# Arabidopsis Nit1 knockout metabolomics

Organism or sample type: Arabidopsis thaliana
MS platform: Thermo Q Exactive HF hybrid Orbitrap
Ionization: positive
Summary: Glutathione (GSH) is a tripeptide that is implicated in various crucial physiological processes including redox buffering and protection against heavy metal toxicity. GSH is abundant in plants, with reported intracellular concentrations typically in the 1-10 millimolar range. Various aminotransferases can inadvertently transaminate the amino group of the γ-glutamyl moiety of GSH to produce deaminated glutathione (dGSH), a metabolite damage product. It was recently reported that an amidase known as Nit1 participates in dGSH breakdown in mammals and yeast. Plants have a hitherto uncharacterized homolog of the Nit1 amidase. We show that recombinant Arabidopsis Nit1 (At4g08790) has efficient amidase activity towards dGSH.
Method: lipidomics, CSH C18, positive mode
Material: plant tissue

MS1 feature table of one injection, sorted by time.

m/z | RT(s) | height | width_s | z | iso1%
750.6676 | 373 | 1.4e6 | 8 | - | -
684.2043 | 373 | 1.0e6 | 3 | - | -
838.6583 | 373 | 9.1e5 | 4 | - | -
685.2044 | 373 | 8.2e5 | 3 | 1 | 63
751.5514 | 373 | 5.8e5 | 4 | - | -
552.4331 | 374 | 1.1e6 | 6 | - | -
214.1006 | 374 | 9.9e5 | 6 | - | -
568.4284 | 374 | 8.2e5 | 4 | - | -
839.6599 | 374 | 5.6e5 | 4 | - | -
814.6333 | 375 | 5.5e6 | 2 | 1 | 54
915.5259 | 375 | 3.4e6 | 4 | 1 | 73
870.6226 | 375 | 1.9e6 | 3 | 1 | 56
990.7094 | 375 | 9.5e5 | 2 | 1 | 75
666.6405 | 375 | 7.9e5 | 3 | 1 | 68
448.8413 | 375 | 6.1e5 | 3 | - | -
896.6751 | 375 | 6.1e5 | 5 | - | -
257.2267 | 376 | 5.7e5 | 4 | - | -
760.6989 | 376 | 5.1e6 | 3 | 1 | 61
939.5493 | 376 | 2.6e6 | 5 | 1 | 77
543.4935 | 376 | 1.8e6 | 3 | 1 | 36
203.1798 | 376 | 1.4e6 | 4 | 1 | 18
812.6945 | 376 | 1.2e6 | 3 | 1 | 51
217.1953 | 376 | 1.1e6 | 4 | 1 | 23
810.6017 | 376 | 1.1e6 | 3 | 1 | 44
826.6780 | 376 | 1.1e6 | 3 | 1 | 45
800.6610 | 376 | 1.1e6 | 3 | 1 | 55
766.6527 | 376 | 1.0e6 | 3 | 1 | 52
475.4309 | 376 | 1.0e6 | 4 | 1 | 35
746.5712 | 376 | 9.5e5 | 4 | 1 | 49
353.3209 | 376 | 8.3e5 | 3 | 1 | 34
714.6569 | 376 | 8.1e5 | 4 | - | -
748.6165 | 376 | 7.2e5 | 4 | - | -
866.5899 | 376 | 7.2e5 | 5 | 1 | 55
802.7451 | 376 | 7.1e5 | 3 | 1 | 66
339.3052 | 376 | 7.0e5 | 6 | 1 | 20
597.5405 | 376 | 6.9e5 | 4 | 1 | 43
285.2582 | 376 | 6.9e5 | 5 | 1 | 31
421.3836 | 376 | 6.1e5 | 4 | 1 | 27
135.1171 | 376 | 6.0e5 | 4 | - | -
759.6774 | 377 | 1.2e6 | 3 | - | -
189.1641 | 377 | 6.6e5 | 4 | - | -
848.6604 | 377 | 6.1e5 | 3 | - | -
907.5344 | 377 | 1.9e6 | 3 | 1 | 57
789.6171 | 378 | 3.0e6 | 5 | 1 | 64
753.6194 | 378 | 1.8e6 | 5 | 1 | 53
776.6931 | 378 | 5.6e5 | 6 | 1 | 53
575.5042 | 379 | 5.6e6 | 3 | 1 | 39
313.2741 | 379 | 3.8e6 | 4 | 1 | 24
337.2742 | 379 | 3.0e6 | 4 | 1 | 22
593.5152 | 379 | 1.5e6 | 3 | 1 | 46
152.6324 | 379 | 1.1e6 | 3 | - | -
552.5150 | 379 | 8.7e5 | 3 | 1 | 52
152.6364 | 379 | 7.6e5 | 3 | - | -
141.0006 | 379 | 4.3e6 | 88 | 1 | 6
631.4711 | 379 | 1.5e6 | 5 | 1 | 48
214.1021 | 379 | 1.1e6 | 6 | - | -
782.6463 | 379 | 6.0e5 | 6 | - | -
683.4848 | 379 | 6.2e5 | 4 | 1 | 37
673.4562 | 379 | 5.5e5 | 5 | 1 | 48
867.5433 | 380 | 5.8e5 | 5 | 1 | 70
271.2425 | 381 | 8.8e5 | 7 | 1 | 20
931.5959 | 381 | 1.1e6 | 4 | 1 | 67
536.6142 | 382 | 6.7e5 | 4 | 1 | 36
279.1529 | 383 | 5.5e5 | 3 | - | -
641.5126 | 383 | 5.0e6 | 4 | 1 | 38
301.1415 | 383 | 3.7e6 | 6 | 1 | 20
664.5880 | 383 | 8.0e5 | 4 | 1 | 36
878.6706 | 384 | 2.1e6 | 4 | 1 | 49
856.6891 | 384 | 1.6e6 | 4 | 1 | 59
413.2669 | 384 | 8.6e5 | 6 | 1 | 32
852.6554 | 384 | 2.4e6 | 4 | 1 | 57
619.5487 | 384 | 6.5e5 | 3 | 1 | 50
830.6734 | 385 | 2.4e6 | 4 | 1 | 51
794.5687 | 385 | 1.4e6 | 4 | 1 | 55
407.3679 | 385 | 1.2e6 | 3 | 1 | 32
887.5692 | 385 | 7.2e5 | 4 | - | -
578.5307 | 385 | 6.1e5 | 9 | - | -
442.4050 | 385 | 5.9e6 | 3 | 1 | 33
748.6615 | 385 | 5.8e6 | 4 | 1 | 58
840.6499 | 385 | 2.5e6 | 4 | 1 | 48
891.5654 | 385 | 1.9e6 | 4 | 1 | 27
753.6186 | 385 | 1.8e6 | 2 | 1 | 59
892.6086 | 385 | 1.7e6 | 3 | 1 | 44
1021.6816 | 385 | 1.2e6 | 2 | 1 | 48
896.6224 | 385 | 1.0e6 | 4 | 1 | 64
866.6641 | 385 | 1.0e6 | 3 | 1 | 57
776.6942 | 385 | 7.0e5 | 3 | 1 | 51
209.0811 | 385 | 6.8e5 | 12 | - | -
339.3053 | 386 | 9.0e5 | 4 | 1 | 29
395.3679 | 386 | 5.6e5 | 4 | 1 | 29
547.5155 | 386 | 5.5e5 | 4 | - | -
545.5091 | 387 | 5.7e6 | 5 | 1 | 50
552.5147 | 388 | 1.6e6 | 3 | 1 | 36
980.6488 | 388 | 9.7e5 | 5 | - | -
652.6724 | 388 | 9.3e5 | 3 | 1 | 50
562.5363 | 388 | 7.9e5 | 3 | 1 | 43
223.3818 | 388 | 1.4e6 | 3 | 2 | 36
223.3888 | 388 | 9.0e5 | 3 | 2 | 35
223.6394 | 388 | 6.4e5 | 3 | - | -
223.6324 | 389 | 1.1e6 | 3 | - | -
131.1631 | 389 | 1.2e6 | 3 | - | -
981.6524 | 389 | 8.6e5 | 5 | 1 | 56
918.5293 | 389 | 8.8e5 | 5 | - | -
641.5126 | 391 | 3.9e6 | 4 | 1 | 47
568.4285 | 391 | 3.1e6 | 6 | - | -
862.6180 | 391 | 1.4e6 | 5 | 1 | 59
664.5883 | 391 | 8.3e5 | 3 | 1 | 37
662.5728 | 392 | 1.9e6 | 3 | 1 | 51
880.6305 | 392 | 1.5e6 | 4 | 1 | 70
667.5281 | 392 | 9.3e5 | 3 | 1 | 59
854.6652 | 392 | 7.4e5 | 3 | 1 | 63
781.5818 | 392 | 7.1e5 | 3 | 1 | 50
569.4357 | 393 | 5.7e6 | 7 | - | -
165.1277 | 393 | 4.7e6 | 3 | 1 | 14
696.5914 | 393 | 3.3e6 | 3 | 1 | 48
730.6511 | 393 | 2.8e6 | 8 | 1 | 57
701.5492 | 393 | 1.1e6 | 2 | 1 | 43
782.6460 | 393 | 1.1e6 | 5 | 1 | 61
858.6232 | 393 | 1.0e6 | 4 | 1 | 50
279.1528 | 393 | 6.0e5 | 4 | - | -
737.6221 | 393 | 4.1e6 | 5 | 1 | 49
301.1414 | 393 | 3.6e6 | 10 | 1 | 18
760.6989 | 393 | 1.2e6 | 5 | 1 | 71
617.6029 | 393 | 1.2e6 | 5 | 1 | 44
680.4355 | 393 | 1.1e6 | 4 | 1 | 24
413.2667 | 393 | 9.3e5 | 10 | 1 | 33
800.6572 | 395 | 3.2e6 | 5 | 1 | 55
679.4324 | 395 | 2.0e6 | 4 | - | -
805.6131 | 395 | 1.3e6 | 4 | 1 | 53
824.6178 | 395 | 2.0e6 | 3 | 1 | 56
753.6173 | 395 | 1.8e6 | 4 | 1 | 55
434.8253 | 395 | 6.6e5 | 3 | 2 | 71
776.6936 | 395 | 6.3e5 | 4 | 1 | 58
846.5991 | 395 | 6.1e5 | 3 | 1 | 44
748.6612 | 396 | 4.5e6 | 4 | 1 | 50
570.4396 | 396 | 2.4e6 | 8 | - | -
702.6021 | 396 | 2.2e6 | 5 | 1 | 50
363.2688 | 396 | 1.7e6 | 4 | 1 | 30
214.1022 | 396 | 1.3e6 | 21 | - | -
848.6597 | 396 | 1.3e6 | 5 | - | -
676.5855 | 396 | 1.3e6 | 5 | 1 | 53
654.6043 | 396 | 3.2e6 | 5 | 1 | 47
799.6052 | 396 | 1.8e6 | 4 | - | -
826.6777 | 397 | 1.2e6 | 5 | 1 | 45
798.6022 | 398 | 3.7e6 | 4 | - | -
695.6140 | 398 | 3.6e6 | 5 | 1 | 60
562.5356 | 398 | 2.0e6 | 3 | 1 | 36
327.3050 | 398 | 1.2e6 | 4 | 1 | 25
820.5852 | 398 | 1.1e6 | 4 | 1 | 53
849.6633 | 398 | 8.0e5 | 5 | - | -
822.6446 | 398 | 7.6e5 | 4 | 1 | 54
285.2582 | 398 | 6.4e5 | 6 | 1 | 29
767.6554 | 398 | 5.5e5 | 2 | - | -
735.6067 | 398 | 1.3e6 | 5 | 1 | 59
585.5013 | 398 | 6.6e5 | 4 | 1 | 53
758.6833 | 398 | 6.2e5 | 5 | - | -
635.6136 | 399 | 1.1e6 | 3 | 1 | 51
807.6310 | 399 | 7.0e5 | 3 | 1 | 60
802.6699 | 399 | 6.0e5 | 7 | 1 | 46
578.6607 | 399 | 5.8e5 | 3 | 1 | 36
624.5573 | 399 | 1.3e6 | 3 | 1 | 42
629.5124 | 399 | 7.0e5 | 3 | 1 | 49
788.6091 | 399 | 6.1e5 | 5 | - | -
395.3679 | 400 | 5.9e5 | 8 | 1 | 42
214.0779 | 401 | 1.6e6 | 39 | - | -
214.0804 | 401 | 1.5e6 | 5 | - | -
805.5893 | 401 | 1.1e6 | 5 | 1 | 60
475.4310 | 401 | 1.0e6 | 5 | - | -
489.3736 | 401 | 8.3e5 | 4 | 1 | 35
205.1227 | 401 | 7.5e5 | 6 | - | -
847.5747 | 401 | 6.4e5 | 3 | - | -
812.6938 | 401 | 4.8e6 | 5 | 1 | 63
766.6529 | 401 | 3.1e6 | 4 | - | -
191.1069 | 401 | 2.9e6 | 4 | 1 | 14
407.3678 | 401 | 1.4e6 | 5 | 1 | 28
811.6727 | 401 | 1.2e6 | 6 | - | -
1029.7023 | 401 | 1.1e6 | 4 | 1 | 66
339.3053 | 401 | 1.0e6 | 7 | 1 | 31
599.4830 | 401 | 9.6e5 | 4 | 1 | 49
151.0756 | 401 | 9.1e5 | 4 | - | -
531.4208 | 401 | 8.4e5 | 4 | 1 | 45
557.4362 | 401 | 8.0e5 | 4 | 1 | 40
543.4934 | 401 | 6.8e5 | 5 | - | -
421.3108 | 401 | 6.2e5 | 4 | 1 | 33
463.3578 | 401 | 5.8e5 | 4 | - | -
767.6333 | 402 | 4.4e6 | 4 | 1 | 71
580.5464 | 402 | 1.4e6 | 4 | 1 | 47
667.5459 | 402 | 8.6e5 | 4 | 1 | 56
1024.7478 | 402 | 7.7e5 | 4 | 1 | 68
271.2425 | 402 | 7.0e5 | 6 | 1 | 29
217.1952 | 402 | 5.7e5 | 5 | - | -
679.6191 | 402 | 5.8e6 | 5 | - | -
141.0006 | 402 | 3.8e6 | 21 | 1 | 8
480.5146 | 402 | 3.2e6 | 4 | 1 | 32
892.6861 | 402 | 2.1e6 | 8 | 1 | 61
242.1210 | 402 | 6.8e5 | 61 | - | -
870.7045 | 403 | 5.8e6 | 5 | 1 | 62
812.6202 | 403 | 2.0e6 | 3 | 1 | 52
708.6514 | 403 | 8.1e5 | 5 | 1 | 57
816.6480 | 403 | 6.1e5 | 3 | 1 | 49
